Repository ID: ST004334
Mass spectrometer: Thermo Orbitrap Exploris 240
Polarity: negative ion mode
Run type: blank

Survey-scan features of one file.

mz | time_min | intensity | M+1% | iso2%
159.887 | 3.62 | 7.3e4 | - | -
161.885 | 3.62 | 4.5e4 | - | -
306.872 | 3.62 | 3.2e4 | - | -
189.009 | 3.62 | 3.0e4 | - | -
304.874 | 3.62 | 2.3e4 | - | -
210.971 | 3.62 | 1.9e4 | - | -
308.870 | 3.62 | 1.8e4 | - | -
163.882 | 3.62 | 1.0e4 | - | -
219.848 | 3.62 | 6.5e3 | - | -
331.893 | 3.62 | 6.1e3 | - | -
187.839 | 3.62 | 5.4e3 | - | -
290.904 | 3.62 | 4.1e3 | - | -
284.903 | 3.62 | 4.0e3 | - | -
281.151 | 3.62 | 3.1e3 | - | -
181.917 | 3.65 | 4.1e4 | - | -
216.861 | 3.65 | 5.1e3 | - | -
458.810 | 3.65 | 4.8e3 | - | -
232.851 | 3.65 | 4.3e3 | - | -
118.952 | 3.65 | 4.0e3 | - | -
158.910 | 3.67 | 3.6e4 | - | -
186.906 | 3.67 | 1.4e4 | - | -
141.921 | 3.67 | 9.5e3 | - | -
140.944 | 3.67 | 8.0e3 | - | -
244.910 | 3.67 | 6.8e3 | - | -
217.850 | 3.67 | 6.5e3 | - | -
189.838 | 3.67 | 5.7e3 | - | -
230.853 | 3.67 | 5.5e3 | - | -
137.954 | 3.67 | 4.5e3 | - | -
183.931 | 3.67 | 4.2e3 | - | -
292.767 | 3.67 | 4.2e3 | - | -
143.919 | 3.67 | 4.1e3 | - | -
118.897 | 3.69 | 3.1e4 | - | -
138.946 | 3.69 | 2.0e4 | - | -
215.903 | 3.69 | 1.8e4 | - | -
209.828 | 3.69 | 9.0e3 | - | -
227.879 | 3.69 | 8.4e3 | - | -
283.253 | 3.69 | 7.4e3 | - | -
248.819 | 3.69 | 6.7e3 | - | -
259.783 | 3.69 | 6.5e3 | - | -
250.818 | 3.69 | 6.4e3 | - | -
282.833 | 3.69 | 5.6e3 | - | -
189.864 | 3.69 | 5.2e3 | - | -
150.002 | 3.69 | 4.7e3 | - | -
180.942 | 3.72 | 4.0e4 | - | -
185.868 | 3.72 | 2.0e4 | - | -
330.663 | 3.72 | 1.1e4 | - | -
308.864 | 3.72 | 1.1e4 | - | -
242.892 | 3.72 | 1.0e4 | - | -
352.844 | 3.72 | 8.0e3 | - | -
178.973 | 3.72 | 7.0e3 | - | -
334.658 | 3.72 | 6.6e3 | - | -
194.834 | 3.72 | 6.5e3 | - | -
259.766 | 3.72 | 6.1e3 | - | -
226.841 | 3.72 | 6.0e3 | - | -
257.785 | 3.72 | 5.6e3 | - | -
354.841 | 3.72 | 4.8e3 | - | -
214.798 | 3.74 | 9.3e4 | - | -
207.830 | 3.74 | 6.9e4 | - | -
178.944 | 3.74 | 6.8e4 | - | -
212.800 | 3.74 | 6.6e4 | - | -
216.796 | 3.74 | 4.0e4 | - | -
187.866 | 3.74 | 2.0e4 | - | -
137.908 | 3.74 | 1.9e4 | - | -
202.900 | 3.74 | 1.8e4 | - | -
237.804 | 3.74 | 1.5e4 | - | -
260.880 | 3.74 | 1.4e4 | - | -
235.807 | 3.74 | 1.3e4 | - | -
332.660 | 3.74 | 1.3e4 | - | -
218.793 | 3.74 | 8.2e3 | - | -
139.906 | 3.74 | 8.1e3 | - | -
141.895 | 3.74 | 7.6e3 | - | -
229.877 | 3.74 | 7.3e3 | - | -
312.876 | 3.74 | 4.5e3 | - | -
183.005 | 3.74 | 4.4e3 | - | -
244.891 | 3.74 | 3.9e3 | - | -
236.759 | 3.77 | 9.9e4 | - | -
217.901 | 3.77 | 1.2e4 | - | -
196.832 | 3.77 | 7.2e3 | - | -
188.934 | 3.77 | 4.1e3 | - | -
360.887 | 3.79 | 1.6e4 | - | -
228.839 | 3.79 | 5.6e3 | - | -
157.872 | 3.82 | 9.2e4 | - | -
165.021 | 3.82 | 4.0e4 | - | -
182.931 | 3.82 | 3.5e4 | - | -
306.872 | 3.82 | 3.3e4 | - | -
320.896 | 3.82 | 3.0e4 | - | -
308.870 | 3.82 | 1.9e4 | - | -
258.921 | 3.82 | 1.8e4 | - | -
163.941 | 3.82 | 1.7e4 | - | -
297.918 | 3.82 | 7.5e3 | - | -
336.870 | 3.82 | 6.1e3 | - | -
180.924 | 3.84 | 8.4e4 | - | -
182.955 | 3.84 | 8.1e4 | - | -
156.912 | 3.84 | 7.2e4 | - | -
138.942 | 3.84 | 7.1e4 | - | -
181.917 | 3.84 | 6.8e4 | - | -
271.888 | 3.84 | 6.7e4 | - | -
269.890 | 3.84 | 6.4e4 | - | -
135.929 | 3.84 | 5.2e4 | - | -
98.934 | 3.84 | 5.0e4 | - | -
138.965 | 3.84 | 4.6e4 | - | -
255.770 | 3.84 | 4.5e4 | - | -
249.841 | 3.84 | 4.1e4 | - | -
114.938 | 3.84 | 3.9e4 | - | -
116.960 | 3.84 | 3.6e4 | - | -
166.016 | 3.84 | 3.3e4 | - | -
253.773 | 3.84 | 3.3e4 | - | -
276.932 | 3.84 | 3.2e4 | - | -
298.914 | 3.84 | 3.0e4 | - | -
220.936 | 3.84 | 2.7e4 | - | -
189.009 | 3.84 | 2.6e4 | - | -
257.768 | 3.84 | 2.5e4 | - | -
138.860 | 3.84 | 2.4e4 | - | -
178.880 | 3.84 | 2.4e4 | - | -
220.887 | 3.84 | 2.4e4 | - | -
210.971 | 3.84 | 2.2e4 | - | -
304.874 | 3.84 | 2.2e4 | - | -
159.869 | 3.84 | 2.1e4 | - | -
246.898 | 3.84 | 2.0e4 | - | -
391.287 | 3.84 | 1.9e4 | - | -
288.896 | 3.84 | 1.9e4 | - | -
265.148 | 3.84 | 1.8e4 | - | -
238.757 | 3.84 | 1.7e4 | - | -
190.016 | 3.84 | 1.7e4 | - | -
176.868 | 3.84 | 1.7e4 | - | -
246.805 | 3.84 | 1.6e4 | - | -
119.952 | 3.84 | 1.6e4 | - | -
231.020 | 3.84 | 1.5e4 | - | -
160.949 | 3.84 | 1.5e4 | - | -
280.903 | 3.84 | 1.4e4 | - | -
286.908 | 3.84 | 1.4e4 | - | -
162.982 | 3.84 | 1.4e4 | - | -
288.906 | 3.84 | 1.4e4 | - | -
286.891 | 3.84 | 1.2e4 | - | -
141.895 | 3.84 | 9.7e3 | - | -
160.907 | 3.84 | 9.6e3 | - | -
228.958 | 3.84 | 9.4e3 | - | -
225.008 | 3.86 | 9.4e4 | - | -
83.025 | 3.86 | 8.2e4 | - | -
81.046 | 3.86 | 8.1e4 | - | -
76.970 | 3.86 | 7.5e4 | - | -
202.079 | 3.86 | 7.3e4 | - | -
180.813 | 3.86 | 7.2e4 | - | -
391.196 | 3.86 | 6.4e4 | - | -
87.009 | 3.86 | 5.2e4 | - | -
182.921 | 3.86 | 4.4e4 | - | -
80.012 | 3.86 | 3.8e4 | - | -
417.321 | 3.86 | 3.3e4 | - | -
71.014 | 3.86 | 3.3e4 | - | -
139.897 | 3.86 | 3.0e4 | - | -
227.794 | 3.86 | 2.9e4 | - | -
276.714 | 3.86 | 2.8e4 | - | -
74.962 | 3.86 | 2.8e4 | - | -
341.268 | 3.86 | 2.6e4 | - | -
278.712 | 3.86 | 2.6e4 | - | -
225.186 | 3.86 | 2.4e4 | - | -
277.181 | 3.86 | 2.4e4 | - | -
267.748 | 3.86 | 2.4e4 | - | -
98.025 | 3.86 | 2.3e4 | - | -
244.807 | 3.86 | 2.3e4 | 70 | -
129.019 | 3.86 | 2.3e4 | - | -
256.228 | 3.86 | 2.3e4 | - | -
78.919 | 3.86 | 2.2e4 | - | -
449.239 | 3.86 | 2.0e4 | - | -
96.970 | 3.86 | 2.0e4 | - | -
279.233 | 3.86 | 1.9e4 | - | -
194.082 | 3.86 | 1.8e4 | - | -
140.978 | 3.86 | 1.8e4 | - | -
115.004 | 3.86 | 1.7e4 | - | -
160.849 | 3.86 | 1.7e4 | - | -
274.716 | 3.86 | 1.6e4 | - | -
269.746 | 3.86 | 1.5e4 | - | -
277.145 | 3.86 | 1.5e4 | - | -
331.268 | 3.86 | 1.5e4 | - | -
314.730 | 3.86 | 1.4e4 | - | -
219.175 | 3.86 | 1.3e4 | - | -
86.025 | 3.86 | 1.3e4 | - | -
249.150 | 3.86 | 1.3e4 | - | -
262.976 | 3.86 | 1.3e4 | - | -
182.810 | 3.86 | 1.3e4 | - | -
117.019 | 3.86 | 1.3e4 | - | -
218.986 | 3.86 | 1.3e4 | - | -
191.108 | 3.86 | 1.2e4 | - | -
264.161 | 3.86 | 1.1e4 | - | -
127.040 | 3.86 | 1.1e4 | - | -
158.851 | 3.86 | 1.0e4 | - | -
280.710 | 3.86 | 1.0e4 | - | -
126.905 | 3.86 | 9.6e3 | - | -
197.097 | 3.86 | 8.5e3 | - | -
283.119 | 3.87 | 9.8e4 | - | -
185.082 | 3.87 | 9.3e4 | - | -
215.015 | 3.87 | 8.3e4 | - | -
447.134 | 3.87 | 7.8e4 | - | -
173.118 | 3.87 | 7.7e4 | - | -
289.130 | 3.87 | 7.6e4 | - | -
313.239 | 3.87 | 7.5e4 | - | -
266.075 | 3.87 | 7.5e4 | - | -
171.066 | 3.87 | 7.3e4 | - | -
172.142 | 3.87 | 7.2e4 | - | -
259.119 | 3.87 | 6.9e4 | - | -
